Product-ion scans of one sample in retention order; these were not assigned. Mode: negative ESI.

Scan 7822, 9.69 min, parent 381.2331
59.015/1.000, 78.952/0.333, 96.958/0.333, 96.964/0.333, 176.049/0.333, 242.876/0.666, 280.894/0.666, 280.934/0.666, 318.885/0.666, 320.876/0.666

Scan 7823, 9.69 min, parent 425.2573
78.957/0.193, 96.973/0.193, 128.032/0.193, 134.048/0.193, 179.044/0.289, 304.062/0.193, 381.230/0.193, 381.244/0.193, 408.020/0.193, 425.254/1.000

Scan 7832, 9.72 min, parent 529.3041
78.959/0.046, 342.890/0.046, 510.838/0.046, 511.861/0.046, 529.304/1.000

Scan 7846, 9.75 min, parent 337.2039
42.998/0.296, 59.015/0.592, 96.960/1.000, 198.918/0.296, 258.922/0.296, 274.877/0.592, 275.875/0.296, 300.856/0.296, 318.878/0.444, 319.888/0.296

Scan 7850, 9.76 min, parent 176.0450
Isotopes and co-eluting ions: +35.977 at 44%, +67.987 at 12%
81.045/1.000

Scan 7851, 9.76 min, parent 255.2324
78.956/0.667, 80.915/1.000, 154.950/0.667, 236.898/0.333

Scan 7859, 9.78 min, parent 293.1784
79.960/0.179, 96.962/1.000, 111.007/0.090, 116.930/0.179, 131.077/0.090, 154.948/0.179, 214.907/0.179, 220.142/0.179, 221.154/0.179, 274.881/0.269

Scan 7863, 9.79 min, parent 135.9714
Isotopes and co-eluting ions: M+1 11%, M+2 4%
79.958/1.000, 80.964/0.524, 135.971/1.000

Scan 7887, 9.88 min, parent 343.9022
43.000/0.121, 59.015/0.069, 61.989/0.310, 61.997/0.069, 78.960/0.190, 176.045/0.190, 240.905/0.121, 258.924/1.000, 282.009/0.121, 284.264/0.241

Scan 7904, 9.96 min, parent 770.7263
61.988/0.212, 245.749/0.212, 670.799/0.212, 734.649/0.333, 734.695/0.424, 734.736/0.788, 734.759/0.424, 752.673/0.333, 752.720/0.697, 752.758/1.000

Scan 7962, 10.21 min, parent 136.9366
59.969/0.125, 65.042/0.125, 66.003/0.196, 66.010/0.125, 76.971/1.000, 78.959/0.322, 93.034/0.768, 99.926/0.571, 108.027/0.250, 136.938/0.196

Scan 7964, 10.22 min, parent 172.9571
59.965/0.015, 76.969/0.293, 136.936/1.000, 154.946/0.277

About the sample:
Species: Homo sapiens
MS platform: ABI Sciex 6600 TripleTOF
Study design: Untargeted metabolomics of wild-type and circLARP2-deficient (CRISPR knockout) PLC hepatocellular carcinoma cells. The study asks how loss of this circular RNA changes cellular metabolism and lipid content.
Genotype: wild type
Strain: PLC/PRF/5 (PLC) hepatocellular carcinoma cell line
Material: Cultured cells
Sample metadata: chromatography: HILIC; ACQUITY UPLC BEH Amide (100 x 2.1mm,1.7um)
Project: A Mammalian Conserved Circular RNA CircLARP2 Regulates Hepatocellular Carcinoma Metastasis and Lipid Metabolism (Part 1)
